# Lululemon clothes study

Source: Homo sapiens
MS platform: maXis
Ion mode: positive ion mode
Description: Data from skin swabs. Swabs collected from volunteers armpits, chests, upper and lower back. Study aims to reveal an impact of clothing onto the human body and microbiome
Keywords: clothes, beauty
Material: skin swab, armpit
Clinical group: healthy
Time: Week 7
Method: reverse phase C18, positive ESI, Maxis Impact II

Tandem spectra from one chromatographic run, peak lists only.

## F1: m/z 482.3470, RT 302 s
TOP, >60%	480.2749, 482.3484
HIGH, 25-60%	145.0400, 154.1016, 215.0978, 277.0934, 295.1467, 338.8752, 341.9801, 480.1724

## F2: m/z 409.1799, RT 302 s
TOP, >60%	118.0418, 409.1809
HIGH, 25-60%	120.0390, 306.1635
MID, 5-25%	104.0259, 307.1654, 308.1581
LOW, <5%	75.0011, 106.0241, 119.0426

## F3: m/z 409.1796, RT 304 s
TOP, >60%	118.0424, 409.1810
HIGH, 25-60%	306.1627
MID, 5-25%	104.0278, 119.0451, 120.0386, 308.1595, 407.2504
LOW, <5%	95.0757, 390.2464

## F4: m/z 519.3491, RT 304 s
TOP, >60%	519.3504
MID, 5-25%	265.1451, 335.1973, 350.0295, 384.0177, 396.1752, 482.2737, 509.0057, 516.5004, 517.5963

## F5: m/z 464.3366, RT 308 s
TOP, >60%	464.3358
MID, 5-25%	91.0564, 116.0234, 123.0753, 127.0753, 144.0992, 245.1384, 270.1925, 273.1664, 462.3204

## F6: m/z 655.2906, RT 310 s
TOP, >60%	655.2958
MID, 5-25%	183.1712, 257.1422, 311.1196, 326.1879, 373.1844, 387.1233, 437.1939, 438.1929, 529.2197

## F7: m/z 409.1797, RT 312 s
TOP, >60%	409.1817
HIGH, 25-60%	308.1683
MID, 5-25%	104.0268, 129.0740, 153.0650, 178.0192, 263.3031, 306.1596, 373.2875, 393.2196

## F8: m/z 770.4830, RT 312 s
TOP, >60%	356.2787
HIGH, 25-60%	357.2810, 358.2954
MID, 5-25%	195.1739, 213.1878, 297.2052, 299.2199, 358.3519, 359.2992, 437.1908

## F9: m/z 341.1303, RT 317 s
TOP, >60%	190.9503, 240.2329, 341.1295
HIGH, 25-60%	136.9216, 208.9621, 210.8895, 210.9705, 323.1145
MID, 5-25%	154.9298, 192.9472

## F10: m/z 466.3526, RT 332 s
TOP, >60%	466.3521
MID, 5-25%	85.0294, 131.0880, 150.1447, 173.1322, 209.1376, 235.1666, 235.2094, 385.2906, 386.3050

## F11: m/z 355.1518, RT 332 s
TOP, >60%	355.1527
MID, 5-25%	96.0939, 142.9418, 160.9523, 213.1861, 277.2028, 338.3513
LOW, <5%	309.2111, 337.2203, 353.2187

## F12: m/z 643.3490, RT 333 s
TOP, >60%	253.2144
MID, 5-25%	254.2157, 255.2194, 333.1735, 397.2174, 461.2575, 623.3349
LOW, <5%	251.1623, 334.1754, 502.4648

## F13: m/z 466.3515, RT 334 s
TOP, >60%	466.3510
MID, 5-25%	99.0794, 139.0190, 198.1432, 217.1940, 257.2266, 285.3239, 369.1971, 385.2938, 442.9948

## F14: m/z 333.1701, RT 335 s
TOP, >60%	253.2142
HIGH, 25-60%	254.2153
MID, 5-25%	113.0669, 115.1047, 122.0961, 253.1681, 253.2806, 255.2197, 298.0137, 331.2022

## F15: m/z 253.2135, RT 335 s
TOP, >60%	253.2114
MID, 5-25%	95.9944, 97.0965, 131.0842, 151.0783, 179.1183, 217.2498, 231.0891
LOW, <5%	213.1598

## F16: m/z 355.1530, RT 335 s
TOP, >60%	355.1540
MID, 5-25%	114.0920, 142.9428, 163.1044, 237.1405, 266.2390, 269.1911, 275.1992, 281.2259, 353.1705

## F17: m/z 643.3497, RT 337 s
TOP, >60%	253.2144
MID, 5-25%	163.1098, 183.1012, 207.0981, 254.2149, 333.1707, 483.4371, 563.3821, 641.2864
LOW, <5%	213.2737

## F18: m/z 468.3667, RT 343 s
TOP, >60%	468.3687
MID, 5-25%	99.0779, 109.1021, 114.0946, 137.1328, 175.1495, 269.1614, 289.2511, 307.2641, 466.3538

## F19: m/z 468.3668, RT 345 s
TOP, >60%	468.3649
MID, 5-25%	85.0257, 105.0753, 151.1491, 179.1794, 187.1503, 272.2184, 399.1709, 402.0549, 427.1523

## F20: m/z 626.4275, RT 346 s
TOP, >60%	272.2208
HIGH, 25-60%	90.0545, 273.2234
MID, 5-25%	91.0625, 107.0710, 183.1709, 255.2365, 275.2586, 341.2697, 355.2150

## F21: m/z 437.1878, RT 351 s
TOP, >60%	225.1509, 331.2150, 375.2434, 437.1895
HIGH, 25-60%	241.1456, 243.1610, 259.1539, 269.1724, 341.2676, 357.2315

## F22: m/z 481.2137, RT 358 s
TOP, >60%	481.2148
HIGH, 25-60%	115.1122, 173.1528
MID, 5-25%	231.1954, 243.1625, 261.1743, 375.2407, 401.2599, 419.2704, 420.2696

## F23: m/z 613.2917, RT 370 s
TOP, >60%	613.2928
MID, 5-25%	207.0538, 233.0694, 251.0768, 277.0958, 313.2031, 331.2157, 357.2317, 445.2824, 533.3359

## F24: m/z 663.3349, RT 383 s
TOP, >60%	663.3364
MID, 5-25%	543.3878, 661.4526
LOW, <5%	113.1242, 133.0869, 301.2769, 512.7691, 531.2611, 544.3894, 563.4049

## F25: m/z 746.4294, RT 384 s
TOP, >60%	649.4485
HIGH, 25-60%	650.4518
MID, 5-25%	233.0826, 341.2699, 385.3030, 631.4340, 645.4935, 649.3760, 651.4565, 703.7852

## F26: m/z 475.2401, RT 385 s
TOP, >60%	473.3514, 475.2394
HIGH, 25-60%	424.2706, 424.7858, 425.2736
MID, 5-25%	188.1453, 233.0558, 472.2560, 473.2129, 473.2756

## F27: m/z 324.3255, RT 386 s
TOP, >60%	324.3240
MID, 5-25%	97.0979, 123.1170, 127.1422, 191.1805, 279.2287, 281.2122, 285.2744, 305.2489, 322.3534

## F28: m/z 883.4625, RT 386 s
TOP, >60%	883.4676
HIGH, 25-60%	324.3273, 763.5146
MID, 5-25%	449.3722, 614.4249, 764.4985, 765.5128, 782.5255, 803.5657, 860.3725

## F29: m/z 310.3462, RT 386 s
TOP, >60%	310.3469
MID, 5-25%	91.0548, 95.0872, 97.1018, 181.0798, 201.1653, 268.2632, 275.2101, 292.1740, 308.2520

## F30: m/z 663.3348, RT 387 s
TOP, >60%	663.3361
MID, 5-25%	184.0725, 543.3903, 661.4366
LOW, <5%	309.1264, 331.1726, 447.3556, 449.3732, 544.3942, 583.4463

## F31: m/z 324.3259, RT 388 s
TOP, >60%	324.3257
MID, 5-25%	95.0835, 111.1168, 189.1596, 219.0325, 267.2690, 284.1627, 299.1532, 301.1681, 313.6642

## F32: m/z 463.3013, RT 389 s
TOP, >60%	463.3043
MID, 5-25%	99.0466, 127.0740, 374.2082, 374.2929, 385.1820, 386.3006, 413.2860, 454.2618, 461.2998

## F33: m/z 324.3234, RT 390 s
TOP, >60%	324.3261
HIGH, 25-60%	91.0396, 167.0189, 240.2109, 306.2809, 307.2688
MID, 5-25%	95.0853, 133.0956, 220.2216, 272.1825

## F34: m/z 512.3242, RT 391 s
TOP, >60%	512.3257
HIGH, 25-60%	89.0591, 97.0666, 99.0445, 133.0822, 151.1174, 327.1927, 429.3150
MID, 5-25%	412.2659, 501.3322

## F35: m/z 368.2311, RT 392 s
TOP, >60%	368.2318
HIGH, 25-60%	203.1107, 268.2647, 324.3247, 347.1736
MID, 5-25%	185.1004, 209.0656, 210.0775, 232.1318, 347.2149

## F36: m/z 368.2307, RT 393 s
TOP, >60%	324.3247
HIGH, 25-60%	325.3276
MID, 5-25%	96.9979, 145.0663, 174.0901, 249.0962, 268.2610, 319.1900, 347.2443, 368.2357

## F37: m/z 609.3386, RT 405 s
TOP, >60%	609.3392
HIGH, 25-60%	607.3208, 607.3776
MID, 5-25%	179.0652, 239.1291, 261.1525, 335.1757, 397.2585, 483.2280, 607.4905

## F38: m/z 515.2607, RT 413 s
TOP, >60%	515.2627
MID, 5-25%	133.0870, 239.1523, 435.3649, 436.3753, 513.3573
LOW, <5%	186.1285, 221.1135, 395.3215, 488.3275

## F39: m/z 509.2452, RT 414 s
TOP, >60%	509.2441
HIGH, 25-60%	271.1981, 429.2874
MID, 5-25%	251.1700, 253.1879, 289.2024, 315.2216, 359.2533, 403.2738, 447.2946

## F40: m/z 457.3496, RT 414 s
TOP, >60%	457.3491
MID, 5-25%	105.0712, 107.0833, 151.1074, 189.1701, 212.1228, 229.1585, 339.2414, 454.3817, 455.3899

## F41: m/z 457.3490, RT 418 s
TOP, >60%	457.3502
MID, 5-25%	333.1805
LOW, <5%	155.0970, 205.1193, 231.1739, 251.1006, 325.0697, 329.1180, 339.7153, 455.1956

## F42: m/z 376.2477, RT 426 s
TOP, >60%	376.2500
MID, 5-25%	191.0634, 203.1131, 231.0922, 232.1349, 261.1543, 347.1786
LOW, <5%	307.1465, 347.2225, 348.1760

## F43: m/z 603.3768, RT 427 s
TOP, >60%	523.4200, 524.4191
HIGH, 25-60%	89.0593, 117.0897, 161.1192, 177.1088, 193.0358, 211.0458, 540.8087, 601.3049

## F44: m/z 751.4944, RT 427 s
TOP, >60%	751.4960
MID, 5-25%	305.0895, 385.2267, 655.4977
LOW, <5%	113.1306, 197.2252, 249.0632, 386.2241, 669.3710, 672.5182

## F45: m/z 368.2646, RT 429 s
TOP, >60%	115.1120
HIGH, 25-60%	81.0312, 117.0901, 291.2177, 311.2165
MID, 5-25%	173.1544, 175.1339, 249.1157, 271.1413, 324.3268

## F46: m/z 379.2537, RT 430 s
TOP, >60%	379.2559
MID, 5-25%	115.1129, 173.1476, 204.1217, 215.1819, 281.1784, 304.1568, 348.1793, 376.7441, 377.2505

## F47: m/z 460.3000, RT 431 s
TOP, >60%	458.3128, 458.3582, 460.3025
HIGH, 25-60%	109.1002, 205.0880, 414.3349, 457.3459
MID, 5-25%	123.1127, 133.0919, 379.2327

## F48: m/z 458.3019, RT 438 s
TOP, >60%	458.3074
MID, 5-25%	81.0338, 157.1199, 173.1245, 187.0972, 206.1360, 313.2690, 437.2755, 455.7906, 456.3028

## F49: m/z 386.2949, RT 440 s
TOP, >60%	117.0914
HIGH, 25-60%	115.1124, 175.1334
MID, 5-25%	99.0806, 115.0748, 135.1032, 173.1530, 176.1359, 233.1761, 291.2148

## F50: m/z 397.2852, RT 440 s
TOP, >60%	115.1117, 117.0911, 175.1336
HIGH, 25-60%	173.1540, 233.1751
MID, 5-25%	81.0307, 115.0769, 118.0958, 176.1364, 291.2153

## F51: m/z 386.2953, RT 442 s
TOP, >60%	117.0908, 175.1330
HIGH, 25-60%	115.1112, 233.1749
MID, 5-25%	99.0814, 118.0935, 173.1541, 176.1376, 291.2169, 368.3897

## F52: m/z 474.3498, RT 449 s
TOP, >60%	157.1228
HIGH, 25-60%	99.0806, 117.0911, 175.1328, 233.1752
MID, 5-25%	81.0307, 115.0761, 206.1412, 273.2057, 371.2383

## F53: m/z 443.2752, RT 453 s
TOP, >60%	443.2804
HIGH, 25-60%	189.0049, 249.0411, 305.0877, 347.1302
MID, 5-25%	246.0680, 251.0690, 307.0749, 307.0982, 365.1466

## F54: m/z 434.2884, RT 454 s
TOP, >60%	434.2899
HIGH, 25-60%	115.1126, 173.1539
MID, 5-25%	174.1556, 203.1127, 231.0951, 231.1960, 232.1383, 347.1733, 405.2131

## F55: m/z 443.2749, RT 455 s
TOP, >60%	443.2792
HIGH, 25-60%	191.0197, 247.0517, 249.0494
MID, 5-25%	115.1140, 147.1293, 211.0312, 264.0633, 365.1523, 423.1842

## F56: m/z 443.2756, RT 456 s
TOP, >60%	115.1123, 249.0621
HIGH, 25-60%	173.1531, 174.0717, 191.0210, 233.9983, 247.0436, 249.0402, 423.3294, 443.2773

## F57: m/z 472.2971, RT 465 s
TOP, >60%	472.2980
HIGH, 25-60%	115.1110, 153.0969, 175.1268, 207.0087, 209.0340, 249.0614, 405.1797, 470.7914
MID, 5-25%	251.0289

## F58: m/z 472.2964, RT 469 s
TOP, >60%	115.1128, 209.0348, 247.0442, 472.2998
HIGH, 25-60%	173.1441, 209.0134, 314.2773, 331.2850, 363.1680, 423.1908

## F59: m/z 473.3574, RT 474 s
TOP, >60%	117.0910, 175.1328
HIGH, 25-60%	115.1121, 173.1538, 233.1751
MID, 5-25%	101.0956, 115.0755, 174.1570, 176.1366, 291.2171

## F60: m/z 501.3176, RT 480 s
TOP, >60%	501.3162
HIGH, 25-60%	173.1514, 189.0075, 191.0183, 247.0455
MID, 5-25%	209.0299, 232.1058, 249.0619, 365.1406, 425.3121

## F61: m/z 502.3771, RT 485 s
TOP, >60%	115.1126, 117.0918
HIGH, 25-60%	173.1549, 175.1338, 233.1766
MID, 5-25%	99.0805, 101.0976, 115.0760, 118.0946, 291.2188

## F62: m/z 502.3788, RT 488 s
TOP, >60%	117.0920, 175.1343
HIGH, 25-60%	115.1126, 173.1551, 233.1765
MID, 5-25%	101.0968, 115.0761, 116.1158, 118.0952, 291.2195

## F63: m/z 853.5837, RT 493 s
TOP, >60%	851.6019
MID, 5-25%	97.0650, 313.2032, 389.2664, 528.4971, 737.4856, 809.0150, 851.4916, 851.6758, 853.5856

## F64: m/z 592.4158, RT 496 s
TOP, >60%	157.1211
HIGH, 25-60%	101.0938, 117.0892, 175.1331, 233.1714
MID, 5-25%	99.0795, 173.1552, 206.1380, 215.1619, 291.2154

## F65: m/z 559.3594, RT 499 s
TOP, >60%	247.0462, 249.0542, 559.3585
HIGH, 25-60%	115.1115, 173.1503, 188.9998, 208.0223, 233.1757, 252.0566, 307.1018

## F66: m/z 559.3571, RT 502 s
TOP, >60%	115.1122, 189.0053, 559.3574
HIGH, 25-60%	117.0909, 247.0472, 249.0629, 291.2161, 347.1317, 463.2166, 466.3335

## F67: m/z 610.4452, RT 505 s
TOP, >60%	157.1220, 529.4031
HIGH, 25-60%	117.0911, 175.1307, 530.4092
MID, 5-25%	99.0806, 176.1331, 215.1646, 233.1704, 291.2150

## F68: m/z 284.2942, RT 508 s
TOP, >60%	284.2912
MID, 5-25%	157.9191

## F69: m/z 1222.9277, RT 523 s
TOP, >60%	1222.9255
HIGH, 25-60%	173.1530, 174.1582, 175.1341, 231.1934, 261.0643, 1218.8254
MID, 5-25%	115.1085, 233.1726, 247.1954

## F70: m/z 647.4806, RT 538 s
TOP, >60%	115.1111, 117.0909, 173.1532, 175.1326
HIGH, 25-60%	233.1742, 291.2156
MID, 5-25%	116.1142, 174.1559, 231.1944, 349.2559

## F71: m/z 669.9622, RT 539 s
TOP, >60%	669.9619
HIGH, 25-60%	173.1532
MID, 5-25%	115.1108, 139.0772, 289.2324, 307.2414, 563.3837, 633.0034, 667.4930, 667.9854

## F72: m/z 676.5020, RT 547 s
TOP, >60%	115.1118, 117.0904, 173.1536, 175.1324
HIGH, 25-60%	233.1751, 291.2170
MID, 5-25%	101.0959, 115.0753, 231.1965, 349.2585

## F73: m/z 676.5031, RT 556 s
TOP, >60%	115.1114, 117.0902, 173.1534, 175.1320, 233.1735
HIGH, 25-60%	291.2150
MID, 5-25%	101.0953, 115.0746, 174.1558, 349.2602

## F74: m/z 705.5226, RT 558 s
TOP, >60%	115.1108, 117.0904, 173.1535, 175.1328
HIGH, 25-60%	101.0949, 115.0754, 231.1956, 233.1738, 291.2143
MID, 5-25%	176.1369

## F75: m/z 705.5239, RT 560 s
TOP, >60%	115.1108, 117.0907, 173.1530
HIGH, 25-60%	175.1326, 233.1751
MID, 5-25%	101.0956, 115.0743, 176.1360, 231.1932, 407.2958

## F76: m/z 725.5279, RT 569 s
TOP, >60%	115.1171, 173.1535, 185.1321, 243.1821, 563.9208, 697.8927
HIGH, 25-60%	215.1552, 291.2070, 301.7369, 717.0175

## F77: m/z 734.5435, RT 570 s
TOP, >60%	117.0907, 173.1534, 175.1329
HIGH, 25-60%	101.0953, 115.1121, 233.1735
MID, 5-25%	115.0758, 174.1570, 231.1949, 291.2138

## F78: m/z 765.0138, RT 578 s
TOP, >60%	173.1537, 175.1302
HIGH, 25-60%	117.0897, 159.1376, 233.1763, 291.2132, 765.0173
MID, 5-25%	115.0765, 173.1132, 247.0478

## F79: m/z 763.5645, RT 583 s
TOP, >60%	115.1108, 117.0903, 173.1531, 175.1329, 233.1734
HIGH, 25-60%	115.0746, 231.1936, 291.2174, 349.2555
MID, 5-25%	99.0791

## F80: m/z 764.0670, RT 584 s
TOP, >60%	115.1099, 173.1530, 175.1325, 233.1724
HIGH, 25-60%	117.0913, 174.1557, 203.1636, 231.1910, 234.1786, 291.2186

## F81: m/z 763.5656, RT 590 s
TOP, >60%	115.1119, 117.0903, 173.1526, 175.1313
HIGH, 25-60%	233.1730
MID, 5-25%	115.0745, 231.1987, 291.2152, 349.2567, 465.3413

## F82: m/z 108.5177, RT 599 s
TOP, >60%	89.9594, 97.0273
HIGH, 25-60%	74.9356, 79.0168, 87.9216, 88.0225, 89.9782, 91.0088, 98.0178, 106.0161

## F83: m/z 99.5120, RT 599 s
TOP, >60%	79.0175, 88.0219, 97.0096
HIGH, 25-60%	78.9973, 79.9970, 87.0034, 88.0042, 88.9986, 91.0088, 97.0328
